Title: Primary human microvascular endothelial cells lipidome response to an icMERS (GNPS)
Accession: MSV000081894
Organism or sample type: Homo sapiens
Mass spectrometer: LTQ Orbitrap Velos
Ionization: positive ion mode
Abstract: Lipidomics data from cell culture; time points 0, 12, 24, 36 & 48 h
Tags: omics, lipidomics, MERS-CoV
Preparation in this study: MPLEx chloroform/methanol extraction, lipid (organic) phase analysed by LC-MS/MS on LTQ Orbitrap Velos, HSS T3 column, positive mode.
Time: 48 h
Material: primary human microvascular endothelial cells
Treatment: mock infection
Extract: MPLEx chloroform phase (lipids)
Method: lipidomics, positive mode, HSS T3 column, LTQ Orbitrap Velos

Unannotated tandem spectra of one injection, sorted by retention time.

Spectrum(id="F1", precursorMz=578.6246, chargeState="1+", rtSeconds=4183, peaks=[(561.617, 26), (560.612, 100), (547.600, 14), (352.393, 13), (350.378, 16), (328.356, 13), (325.367, 7), (324.362, 81), (322.346, 25), (312.326, 9), (309.335, 15), (308.331, 12), (298.309, 7), (296.331, 22), (294.315, 87), (268.299, 12), (266.283, 14)])

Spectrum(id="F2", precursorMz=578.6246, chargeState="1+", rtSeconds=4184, peaks=[(561.659, 60), (560.663, 100)])

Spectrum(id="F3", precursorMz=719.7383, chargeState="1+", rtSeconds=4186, peaks=[(719.747, 95), (702.735, 72), (701.766, 100), (700.797, 7), (687.757, 5), (684.703, 13), (683.711, 20), (673.599, 4), (663.700, 8), (661.742, 4), (659.750, 6), (578.541, 7), (491.594, 4), (184.154, 6)])

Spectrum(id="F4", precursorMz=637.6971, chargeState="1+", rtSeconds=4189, peaks=[(629.105, 6), (620.695, 100), (619.739, 51), (619.064, 10), (609.815, 4), (602.824, 8), (591.753, 70), (590.779, 15), (582.461, 5), (581.434, 21), (573.716, 5), (567.695, 5), (544.641, 6), (356.421, 5), (300.349, 16), (259.207, 42)])

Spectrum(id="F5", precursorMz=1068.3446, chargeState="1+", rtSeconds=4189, peaks=[(369.121, 4), (355.070, 12), (299.061, 32), (295.103, 12), (285.009, 5), (281.050, 41), (239.095, 34), (225.043, 68), (221.084, 100), (207.032, 25), (184.072, 4), (167.055, 4), (149.045, 47), (147.065, 13)])

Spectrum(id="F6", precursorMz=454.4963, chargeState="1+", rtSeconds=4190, peaks=[(454.497, 35), (300.325, 100), (284.331, 38), (283.322, 4), (282.315, 63), (216.232, 18)])

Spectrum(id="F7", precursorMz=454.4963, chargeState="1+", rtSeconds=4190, peaks=[(454.494, 100), (410.495, 7), (300.317, 74), (284.330, 36), (283.300, 26), (282.350, 58), (216.241, 26)])

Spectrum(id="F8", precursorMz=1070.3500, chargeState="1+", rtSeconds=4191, peaks=[(309.275, 6), (301.059, 9), (300.060, 12), (299.061, 34), (285.007, 11), (283.048, 12), (282.051, 14), (281.050, 52), (266.999, 6), (240.095, 9), (239.095, 39), (227.038, 14), (226.043, 21), (225.043, 100), (223.081, 12), (222.085, 22), (221.084, 99), (209.011, 11), (207.032, 42), (167.055, 9), (149.045, 72), (147.065, 17)])

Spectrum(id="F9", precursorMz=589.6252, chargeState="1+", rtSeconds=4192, peaks=[(572.567, 6), (571.621, 100), (533.565, 8), (519.573, 8), (505.653, 12), (491.583, 8), (477.521, 12), (463.488, 14), (449.399, 10), (435.518, 15), (393.406, 10), (379.434, 9), (365.353, 8), (351.352, 9), (349.333, 8), (348.426, 9), (323.354, 6), (193.138, 14), (179.133, 5), (151.130, 14), (137.108, 6), (123.105, 5)])

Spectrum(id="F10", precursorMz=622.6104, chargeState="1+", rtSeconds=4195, peaks=[(605.729, 100), (604.760, 99), (592.762, 21), (591.730, 37), (370.381, 77), (323.369, 51), (300.371, 33), (298.330, 21), (267.309, 40)])

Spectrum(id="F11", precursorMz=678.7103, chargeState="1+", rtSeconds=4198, peaks=[(661.687, 100), (660.747, 95), (643.708, 15), (642.825, 4), (565.606, 8), (368.387, 10), (356.412, 5), (354.392, 74), (323.350, 5)])

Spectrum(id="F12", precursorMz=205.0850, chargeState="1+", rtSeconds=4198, peaks=[(114.069, 100), (97.883, 89), (96.921, 73), (90.005, 84)])

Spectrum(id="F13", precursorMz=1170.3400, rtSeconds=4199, peaks=[(1164.163, 20), (1161.122, 16), (1153.240, 58), (1152.292, 100), (1139.250, 25), (1134.307, 22), (1126.234, 18), (1110.274, 27), (1098.000, 14), (984.426, 14), (925.097, 14), (786.820, 19), (782.140, 13), (778.697, 25), (705.756, 16), (593.534, 20), (587.549, 19), (568.615, 33), (566.749, 16), (560.462, 17), (552.598, 27), (491.168, 12)])

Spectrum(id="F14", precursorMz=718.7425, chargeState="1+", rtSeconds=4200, peaks=[(701.783, 100), (700.793, 33), (683.773, 8), (662.799, 6), (577.654, 5)])

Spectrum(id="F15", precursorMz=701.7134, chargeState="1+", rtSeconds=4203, peaks=[(683.768, 100), (665.738, 9), (655.743, 7), (645.681, 6), (617.760, 7), (533.494, 8), (519.573, 7), (491.533, 7), (477.483, 7), (449.461, 7), (435.505, 7), (421.422, 7), (407.383, 8), (393.400, 8), (379.397, 7), (365.365, 9), (351.327, 8), (337.350, 7), (323.293, 9), (309.336, 7), (295.348, 7), (281.216, 7)])

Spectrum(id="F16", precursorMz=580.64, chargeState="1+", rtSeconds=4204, peaks=[(563.711, 75), (562.726, 100), (561.730, 54)])

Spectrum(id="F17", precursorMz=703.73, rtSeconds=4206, peaks=[(686.864, 6), (685.750, 100), (671.869, 4), (667.836, 16), (647.830, 4), (645.762, 5), (184.078, 4)])

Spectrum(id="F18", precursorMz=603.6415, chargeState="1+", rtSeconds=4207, peaks=[(586.643, 20), (585.671, 100), (547.626, 14), (533.568, 11), (519.598, 12), (505.609, 12), (491.539, 13), (477.553, 13), (463.477, 14), (435.419, 15), (393.450, 13), (379.434, 10), (365.387, 12), (351.373, 12), (337.356, 9), (309.351, 8), (295.359, 6), (265.264, 10), (193.195, 7), (179.143, 6), (165.202, 10), (151.140, 9)])

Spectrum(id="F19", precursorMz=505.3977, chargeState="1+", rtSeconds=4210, peaks=[(488.558, 15), (487.582, 100), (486.727, 5), (447.653, 6), (445.483, 5), (351.290, 5), (295.316, 5), (277.346, 5), (253.284, 6), (179.220, 4), (151.130, 13), (137.165, 7)])

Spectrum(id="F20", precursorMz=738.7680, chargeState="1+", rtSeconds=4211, peaks=[(738.778, 100), (721.735, 10), (720.743, 23), (703.796, 6), (692.831, 1), (689.796, 1), (687.787, 2), (685.605, 3), (682.773, 3), (681.814, 2), (680.743, 3), (675.743, 3), (673.791, 4), (667.697, 3), (655.811, 3), (652.688, 1), (650.752, 3), (647.745, 1), (631.755, 2), (613.670, 1), (607.731, 2), (378.354, 2)])

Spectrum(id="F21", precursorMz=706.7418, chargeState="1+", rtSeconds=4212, peaks=[(689.809, 32), (688.850, 23), (671.791, 100), (653.748, 11)])

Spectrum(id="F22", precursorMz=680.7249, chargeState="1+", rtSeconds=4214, peaks=[(663.843, 100), (662.861, 54), (661.968, 12), (645.830, 18), (624.786, 11), (323.398, 19), (201.180, 65), (173.132, 19)])

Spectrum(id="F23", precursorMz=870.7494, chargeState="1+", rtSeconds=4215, peaks=[(853.726, 100), (835.788, 8), (603.562, 4), (599.525, 8), (597.518, 32), (575.550, 23), (573.538, 21), (571.481, 6)])

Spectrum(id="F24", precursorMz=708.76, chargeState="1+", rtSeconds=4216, peaks=[(691.820, 84), (690.839, 37), (689.973, 4), (673.835, 100), (672.961, 9), (663.787, 7), (662.966, 10), (655.821, 13), (653.730, 7), (652.821, 5), (647.949, 9), (482.506, 5), (356.357, 4)])

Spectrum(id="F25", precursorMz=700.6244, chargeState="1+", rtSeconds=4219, peaks=[(683.662, 100), (683.033, 39), (681.827, 4)])

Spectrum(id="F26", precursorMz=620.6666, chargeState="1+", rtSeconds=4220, peaks=[(603.730, 16), (602.724, 11), (340.423, 100), (312.354, 8), (284.337, 69)])

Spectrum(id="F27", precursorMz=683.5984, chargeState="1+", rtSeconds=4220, peaks=[(566.622, 5), (552.606, 45), (202.130, 4), (201.127, 8), (161.026, 7), (143.016, 100), (132.138, 5), (115.021, 41)])

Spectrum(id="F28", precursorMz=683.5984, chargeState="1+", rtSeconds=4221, peaks=[(552.669, 19), (431.313, 11), (413.297, 100)])

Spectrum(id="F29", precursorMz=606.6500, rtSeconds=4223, peaks=[(589.684, 35), (588.702, 82), (587.753, 10), (356.430, 100), (324.383, 7), (300.361, 96), (294.338, 7)])

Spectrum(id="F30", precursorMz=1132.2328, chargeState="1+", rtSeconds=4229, peaks=[(582.644, 14), (581.642, 82), (580.638, 99), (554.613, 13), (553.611, 76), (552.607, 100), (296.331, 10)])

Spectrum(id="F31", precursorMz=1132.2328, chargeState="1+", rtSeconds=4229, peaks=[(581.572, 61), (580.801, 100), (553.607, 51), (552.799, 97)])

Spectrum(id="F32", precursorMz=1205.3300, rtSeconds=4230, peaks=[(1188.334, 25), (1187.288, 14), (625.861, 17), (624.809, 16), (596.597, 18), (506.257, 23), (505.158, 32), (504.115, 49), (503.206, 39), (432.116, 33), (431.074, 41), (430.091, 84), (429.135, 100), (357.163, 38), (356.071, 48), (355.075, 79), (342.062, 15), (341.085, 32), (327.055, 16), (283.094, 19), (282.055, 22), (281.100, 42)])

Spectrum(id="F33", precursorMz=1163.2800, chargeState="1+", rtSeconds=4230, peaks=[(584.650, 10), (583.647, 54), (582.644, 100), (581.641, 78), (580.638, 21)])

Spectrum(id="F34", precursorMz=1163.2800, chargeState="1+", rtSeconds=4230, peaks=[(583.546, 33), (582.650, 100), (581.941, 89), (581.245, 54)])

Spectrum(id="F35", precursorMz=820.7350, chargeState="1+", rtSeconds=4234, peaks=[(803.877, 20), (603.625, 5), (575.601, 34), (549.558, 100), (547.613, 23), (521.537, 51)])

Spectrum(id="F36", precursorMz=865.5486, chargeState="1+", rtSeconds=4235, peaks=[(848.676, 12), (847.954, 18), (846.944, 11), (491.537, 100), (473.500, 65), (339.971, 11)])

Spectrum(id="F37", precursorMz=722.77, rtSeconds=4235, peaks=[(705.790, 100), (704.957, 31), (687.753, 60), (669.734, 16), (647.832, 10)])

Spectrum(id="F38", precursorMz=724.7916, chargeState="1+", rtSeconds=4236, peaks=[(707.816, 7), (706.828, 100), (689.803, 18), (688.830, 10), (364.251, 7)])

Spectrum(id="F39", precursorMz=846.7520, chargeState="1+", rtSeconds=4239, peaks=[(829.834, 31), (829.196, 4), (603.528, 5), (601.562, 10), (575.550, 100), (573.573, 8), (549.510, 14), (547.527, 60)])

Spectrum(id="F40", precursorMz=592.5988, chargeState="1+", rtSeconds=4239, peaks=[(574.720, 5), (382.457, 17), (364.431, 7), (354.438, 100), (298.354, 97), (270.326, 49)])

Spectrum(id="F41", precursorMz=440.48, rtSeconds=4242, peaks=[(384.419, 6), (370.404, 6), (356.388, 76), (338.378, 19), (328.357, 100), (300.325, 88), (286.310, 4), (282.315, 10)])

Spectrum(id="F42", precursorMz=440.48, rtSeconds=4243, peaks=[(384.424, 7), (370.423, 5), (356.439, 52), (338.419, 8), (328.409, 100), (300.371, 100), (286.329, 8)])

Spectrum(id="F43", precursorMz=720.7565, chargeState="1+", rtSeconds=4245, peaks=[(703.731, 100), (702.809, 32), (685.758, 24), (409.414, 5), (395.449, 4), (381.242, 5), (367.395, 4), (353.325, 5), (339.361, 4), (325.360, 5), (311.331, 5), (297.325, 5), (283.250, 4), (269.217, 4)])

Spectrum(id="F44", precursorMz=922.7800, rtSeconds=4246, peaks=[(905.830, 100), (905.212, 11), (887.758, 7), (651.558, 23), (649.555, 6), (625.508, 10), (623.526, 40), (603.548, 94), (601.585, 25), (595.497, 6), (575.538, 25), (339.306, 6), (285.184, 6)])

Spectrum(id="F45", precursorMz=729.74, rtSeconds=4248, peaks=[(711.774, 100), (693.807, 11), (671.822, 6), (659.719, 6), (645.672, 8), (631.684, 6), (617.669, 6), (603.755, 8), (589.596, 9), (575.652, 7), (561.712, 9), (547.569, 10), (533.534, 8), (519.542, 10), (505.499, 8), (491.504, 7), (463.468, 8), (449.419, 6), (435.430, 7), (421.411, 8), (393.431, 7), (351.272, 6)])

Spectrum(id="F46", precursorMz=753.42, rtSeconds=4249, peaks=[(737.963, 7), (736.610, 43), (735.856, 100), (734.825, 41), (716.836, 5), (697.781, 15), (697.086, 11), (695.858, 12), (683.960, 6), (669.934, 6), (655.822, 7), (612.672, 7), (583.961, 6), (393.330, 21), (392.416, 25), (390.342, 6), (389.403, 7), (379.395, 75), (365.420, 6), (364.367, 10), (361.359, 29), (340.126, 23)])

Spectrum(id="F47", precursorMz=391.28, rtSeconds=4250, peaks=[(373.388, 8), (279.157, 100), (261.113, 16), (166.996, 20), (148.997, 99), (113.097, 34)])

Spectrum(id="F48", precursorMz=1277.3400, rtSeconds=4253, peaks=[(1260.328, 9), (1259.334, 8), (1244.095, 7), (578.122, 6), (577.077, 8), (504.133, 30), (503.054, 52), (430.075, 45), (429.086, 94), (415.115, 8), (358.970, 9), (356.121, 43), (355.052, 100), (342.073, 14), (340.974, 34), (326.932, 6), (326.105, 6), (324.978, 12), (299.080, 6), (282.066, 12), (280.996, 33), (267.053, 7)])

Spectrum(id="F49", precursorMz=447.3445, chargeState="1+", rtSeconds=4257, peaks=[(307.168, 31), (289.098, 100), (149.072, 6), (141.122, 85), (99.099, 19)])

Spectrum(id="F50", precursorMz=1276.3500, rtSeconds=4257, peaks=[(1259.313, 9), (1258.448, 4), (1242.828, 5), (577.085, 6), (503.030, 62), (429.055, 100), (415.031, 11), (358.984, 6), (355.051, 94), (341.015, 29), (326.998, 6), (325.041, 13), (299.013, 6), (295.003, 4), (281.033, 34), (267.085, 4)])

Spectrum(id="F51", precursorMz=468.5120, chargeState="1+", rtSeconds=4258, peaks=[(468.512, 77), (424.487, 4), (412.450, 12), (356.388, 100), (340.393, 34), (339.385, 5), (338.377, 72), (282.315, 6)])

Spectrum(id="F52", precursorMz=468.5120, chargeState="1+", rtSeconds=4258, peaks=[(424.570, 7), (412.516, 14), (356.460, 100), (340.449, 35), (339.441, 39), (338.462, 90), (272.368, 6)])

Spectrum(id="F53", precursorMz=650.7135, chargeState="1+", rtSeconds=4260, peaks=[(650.720, 100), (633.714, 66), (632.777, 13), (370.414, 3), (368.375, 7), (356.402, 5), (323.335, 3), (300.294, 4), (295.292, 4)])

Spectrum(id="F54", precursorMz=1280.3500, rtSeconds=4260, peaks=[(1263.374, 26), (1262.420, 34), (669.729, 23), (507.246, 23), (506.232, 33), (505.171, 41), (504.293, 45), (503.197, 43), (432.188, 32), (431.108, 91), (430.083, 59), (429.166, 87), (359.076, 21), (357.143, 90), (356.071, 69), (355.038, 100), (343.113, 24), (341.049, 40), (327.032, 20), (283.050, 36), (282.098, 22), (281.136, 39)])

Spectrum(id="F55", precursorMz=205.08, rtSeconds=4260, peaks=[(198.251, 83), (149.133, 100), (144.183, 91), (135.079, 84), (123.051, 92)])

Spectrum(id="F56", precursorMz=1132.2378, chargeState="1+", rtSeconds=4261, peaks=[(582.643, 27), (581.641, 60), (580.637, 95), (554.613, 20), (553.610, 58), (552.606, 100), (296.331, 12)])

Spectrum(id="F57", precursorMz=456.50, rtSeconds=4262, peaks=[(302.332, 95), (301.328, 100), (300.325, 28)])

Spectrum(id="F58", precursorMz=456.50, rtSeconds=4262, peaks=[(302.309, 90), (301.366, 100)])

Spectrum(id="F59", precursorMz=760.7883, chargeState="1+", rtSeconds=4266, peaks=[(743.780, 100), (742.837, 68), (741.983, 8), (728.851, 8), (725.797, 18), (724.805, 6), (714.872, 5), (704.777, 8), (505.126, 5), (184.063, 53)])

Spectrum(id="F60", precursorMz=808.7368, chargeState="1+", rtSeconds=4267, peaks=[(791.769, 6), (565.568, 7), (563.521, 19), (551.523, 22), (549.514, 36), (537.504, 100), (535.540, 45), (523.497, 21), (521.476, 8), (509.475, 14)])

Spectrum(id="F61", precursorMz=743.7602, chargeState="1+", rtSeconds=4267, peaks=[(725.753, 14), (179.143, 14), (165.163, 17), (165.127, 13), (155.106, 22), (151.148, 36), (151.111, 18), (149.132, 14), (137.132, 51), (137.096, 24), (135.116, 19), (127.075, 14), (123.117, 79), (123.080, 22), (121.101, 22), (113.059, 44), (111.116, 23), (109.101, 100), (109.064, 13), (107.085, 15), (97.101, 33), (95.085, 74)])

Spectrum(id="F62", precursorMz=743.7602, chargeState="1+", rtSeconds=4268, peaks=[(725.752, 100), (707.727, 10), (697.778, 7), (687.696, 7), (561.499, 6), (533.659, 5), (491.434, 7), (477.466, 6), (463.506, 6), (449.452, 7), (435.450, 6), (421.503, 5), (407.382, 7), (393.382, 6), (379.373, 5), (365.312, 7), (351.303, 7), (337.266, 6), (323.289, 6), (309.363, 6), (281.201, 6), (267.213, 6)])

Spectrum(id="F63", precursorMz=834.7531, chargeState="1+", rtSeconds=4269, peaks=[(817.859, 15), (817.108, 5), (589.591, 11), (577.605, 22), (575.589, 23), (563.564, 100), (561.605, 25), (549.579, 42), (547.555, 8), (537.565, 16), (535.538, 45)])
